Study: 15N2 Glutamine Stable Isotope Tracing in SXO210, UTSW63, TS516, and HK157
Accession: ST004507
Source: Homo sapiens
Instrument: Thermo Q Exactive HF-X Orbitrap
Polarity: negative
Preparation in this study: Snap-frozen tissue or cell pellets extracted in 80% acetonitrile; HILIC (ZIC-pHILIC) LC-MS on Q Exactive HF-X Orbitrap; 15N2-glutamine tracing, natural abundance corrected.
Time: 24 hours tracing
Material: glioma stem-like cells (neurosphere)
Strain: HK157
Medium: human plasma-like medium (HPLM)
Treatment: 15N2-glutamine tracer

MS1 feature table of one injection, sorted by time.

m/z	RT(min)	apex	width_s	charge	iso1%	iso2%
314.965	9.54	2.0e5	11	-	-	-
224.850	9.54	8.1e4	20	-	-	-
252.973	9.54	7.3e4	6	-	-	-
145.999	9.54	3.5e4	80	-	-	-
89.026	9.54	3.5e4	35	-	-	-
236.988	9.56	5.2e5	11	-	-	-
71.014	9.56	2.1e5	12	-	-	-
199.969	9.56	1.6e5	11	-	-	-
270.101	9.56	1.6e5	402	-	-	-
235.991	9.56	1.5e5	11	-	-	-
116.007	9.56	9.7e4	9	-	-	-
154.996	9.56	7.2e4	7	-	-	-
168.993	9.56	5.6e4	39	-	-	-
115.026	9.56	3.5e4	8	-	-	-
164.994	9.56	3.4e4	42	-	-	-
133.022	9.58	7.5e4	7	-	-	-
224.852	9.58	5.9e4	36	-	-	-
321.063	9.58	4.7e4	9	-	-	-
261.036	9.58	4.7e4	15	-	-	-
319.043	9.58	3.7e4	14	-	-	-
73.018	9.58	3.7e4	13	-	-	-
565.047	9.60	5.1e5	11	-	-	-
566.044	9.60	4.0e5	11	1	25	8
241.012	9.60	1.0e5	11	-	-	-
133.018	9.60	4.4e4	6	-	-	-
313.969	9.60	4.1e4	9	-	-	-
448.989	9.60	3.6e4	51	-	-	-
210.008	9.62	2.1e5	7	-	-	-
587.029	9.62	1.1e5	9	-	-	-
362.051	9.62	6.2e4	9	-	-	-
604.001	9.62	4.9e4	7	-	-	-
603.003	9.62	4.8e4	13	-	-	-
609.011	9.62	4.1e4	6	1	51	-
260.918	9.62	3.5e4	87	-	-	-
588.026	9.64	8.2e4	11	-	-	-
180.952	9.64	6.1e4	87	-	-	-
168.993	9.64	4.7e4	25	-	-	-
95.025	9.64	4.0e4	49	-	-	-
139.999	9.66	1.1e5	18	-	-	-
182.996	9.66	5.8e4	6	-	-	-
536.068	9.66	5.5e4	7	-	-	-
120.971	9.66	3.7e4	6	-	-	-
137.998	9.67	5.7e4	7	-	-	-
96.977	9.67	5.3e4	19	-	-	-
124.999	9.69	7.0e5	7	-	-	-
143.991	9.69	4.2e4	28	-	-	-
131.071	9.69	4.1e4	44	-	-	-
339.927	9.71	4.8e4	93	-	-	-
236.105	9.71	4.5e4	16	-	-	-
378.880	9.71	3.9e4	49	-	-	-
154.947	9.73	6.2e5	48	-	-	-
169.030	9.73	1.1e5	28	-	-	-
168.985	9.73	8.0e4	69	-	-	-
238.910	9.73	4.9e4	32	-	-	-
92.928	9.73	4.3e4	26	-	-	-
176.983	9.73	4.3e4	51	-	-	-
159.066	9.73	4.0e4	95	-	-	-
286.912	9.75	1.3e5	48	-	-	-
418.901	9.75	3.9e4	70	-	-	-
124.007	9.75	3.6e4	9	-	-	-
146.966	9.75	3.6e4	34	-	-	-
198.015	9.75	3.4e4	7	-	-	-
116.972	9.77	2.1e5	67	-	-	-
135.031	9.77	5.9e4	16	-	-	-
275.088	9.77	3.6e4	6	-	-	-
280.903	9.79	3.9e4	21	-	-	-
166.054	9.81	2.5e5	376	-	-	-
168.987	9.81	1.8e5	6	-	-	-
286.916	9.81	9.1e4	35	-	-	-
174.954	9.83	1.7e5	52	-	-	-
440.883	9.83	4.4e4	67	-	-	-
173.000	9.83	3.7e4	69	-	-	-
174.962	9.83	3.5e4	62	-	-	-
155.037	9.83	3.4e4	54	-	-	-
156.991	9.85	6.7e5	26	-	-	-
176.033	9.85	1.0e5	8	-	-	-
152.986	9.85	8.2e4	9	-	-	-
263.012	9.85	4.7e4	52	-	-	-
132.030	9.87	1.6e5	19	-	-	-
235.953	9.87	1.5e5	51	-	-	-
204.970	9.87	1.4e5	70	-	-	-
204.913	9.87	8.6e4	70	-	-	-
177.030	9.87	4.2e4	7	-	-	-
538.860	9.87	3.9e4	63	-	-	-
270.942	9.87	3.5e4	35	-	-	-
72.009	9.87	3.5e4	46	-	-	-
175.036	9.89	6.7e4	8	-	-	-
141.020	9.89	4.8e4	9	-	-	-
339.200	9.91	3.4e4	89	-	-	-
338.066	9.93	1.5e5	9	-	-	-
251.032	9.93	5.1e4	61	-	-	-
184.938	9.93	4.0e4	83	-	-	-
633.126	9.95	8.7e4	13	-	-	-
280.957	9.95	4.7e4	83	-	-	-
613.140	9.95	4.5e4	13	-	-	-
655.109	9.95	4.0e4	14	-	-	-
305.068	9.97	2.0e5	9	2	24	-
140.011	9.97	6.3e4	18	-	-	-
544.941	9.97	5.3e4	15	-	-	-
200.986	9.97	4.4e4	8	-	-	-
204.005	9.97	4.2e4	46	-	-	-
237.091	9.97	3.5e4	40	-	-	-
343.994	9.99	3.4e5	16	1	8	-
336.898	9.99	1.8e5	130	1	25	-
291.083	9.99	1.4e5	8	-	-	-
543.944	9.99	1.2e5	12	-	-	-
236.988	9.99	8.8e4	12	-	-	-
428.016	9.99	6.4e4	13	-	-	-
139.007	9.99	5.4e4	49	-	-	-
170.997	9.99	5.2e4	99	-	-	-
314.965	9.99	5.1e4	13	-	-	-
203.067	9.99	5.0e4	15	-	-	-
195.992	9.99	4.4e4	11	-	-	-
549.940	9.99	3.9e4	11	-	-	-
252.490	9.99	3.5e4	7	-	-	-
200.912	9.99	3.4e4	46	-	-	-
506.984	10.01	5.3e5	13	-	-	-
115.999	10.01	4.6e5	19	-	-	-
611.144	10.01	4.5e5	11	1	27	-
507.982	10.01	3.5e5	14	-	-	-
527.970	10.01	2.4e5	15	1	40	29
426.022	10.01	2.0e5	14	-	-	-
508.978	10.01	1.7e5	14	-	-	-
263.475	10.01	1.6e5	13	-	-	-
241.980	10.01	1.3e5	9	-	-	-
565.926	10.01	1.2e5	12	1	34	39
293.485	10.01	1.0e5	9	-	-	-
549.952	10.01	9.1e4	15	1	44	36
427.018	10.01	8.6e4	15	-	-	-
263.973	10.01	8.0e4	16	2	56	-
527.958	10.01	6.6e4	14	1	46	-
333.971	10.01	6.4e4	12	-	-	-
609.961	10.01	4.2e4	16	-	-	-
649.101	10.01	4.0e4	11	-	-	-
262.076	10.01	3.9e4	7	-	-	-
87.047	10.01	3.6e4	83	-	-	-
429.013	10.01	3.5e4	13	-	-	-
96.969	10.03	7.3e5	16	-	-	-
194.906	10.03	5.8e5	39	-	-	-
587.979	10.03	1.5e5	15	1	34	28
134.047	10.03	8.3e4	65	-	-	-
402.994	10.03	4.4e4	9	-	-	-
545.938	10.03	4.2e4	13	-	-	-
135.031	10.03	4.1e4	11	-	-	-
671.083	10.03	4.0e4	9	-	-	-
171.041	10.03	4.0e4	35	-	-	-
234.913	10.03	3.8e4	14	-	-	-
116.928	10.05	2.5e5	33	-	-	-
157.999	10.05	1.2e5	69	-	-	-
141.020	10.05	4.2e4	13	-	-	-
530.961	10.05	3.7e4	13	-	-	-
80.012	10.05	3.4e4	45	-	-	-
141.048	10.05	3.4e4	12	-	-	-
94.964	10.05	3.3e4	45	-	-	-
236.023	10.09	1.5e5	8	-	-	-
385.114	10.09	4.6e4	14	-	-	-
119.011	10.09	4.1e4	20	-	-	-
384.952	10.09	4.0e4	70	-	-	-
156.994	10.09	3.3e4	34	-	-	-
160.949	10.11	6.3e4	143	-	-	-
384.829	10.11	6.1e4	20	-	-	-
172.915	10.11	3.5e4	47	-	-	-
100.985	10.13	1.3e5	341	-	-	-
195.008	10.13	4.2e4	7	-	-	-
170.019	10.13	3.9e4	9	-	-	-
340.924	10.15	1.5e5	89	-	-	-
236.918	10.15	1.0e5	69	-	-	-
302.947	10.15	9.9e4	67	-	-	-
344.958	10.15	9.6e4	65	-	-	-
135.031	10.15	3.6e4	7	-	-	-
173.957	10.16	2.3e5	86	-	-	-
286.973	10.16	6.9e4	51	-	-	-
400.924	10.16	3.8e4	31	-	-	-
426.961	10.16	3.3e4	21	-	-	-
101.079	10.18	3.5e4	86	-	-	-
155.037	10.18	3.3e4	110	-	-	-
178.934	10.20	4.0e4	42	-	-	-
154.947	10.22	5.9e5	39	-	-	-
232.924	10.22	3.9e5	52	-	-	-
225.005	10.22	1.2e5	149	-	-	-
292.891	10.22	8.3e4	45	-	-	-
233.924	10.22	7.4e4	22	-	-	-
313.931	10.22	7.0e4	18	-	-	-
288.909	10.22	6.3e4	25	-	-	-
292.946	10.22	5.0e4	18	-	-	-
234.921	10.22	4.7e4	22	-	-	-
162.960	10.22	3.9e4	13	-	-	-
168.981	10.24	4.6e5	8	-	-	-
181.000	10.24	1.2e5	26	-	-	-
140.986	10.24	5.2e4	34	-	-	-
384.988	10.24	4.5e4	8	-	-	-
276.943	10.24	3.4e4	39	-	-	-
220.944	10.26	2.2e5	72	-	-	-
232.979	10.26	2.2e5	86	-	-	-
169.030	10.26	9.0e4	6	-	-	-
318.921	10.26	7.1e4	69	-	-	-
142.929	10.26	5.3e4	59	-	-	-
384.893	10.26	4.9e4	26	-	-	-
170.991	10.26	4.1e4	14	-	-	-
172.916	10.26	3.7e4	44	-	-	-
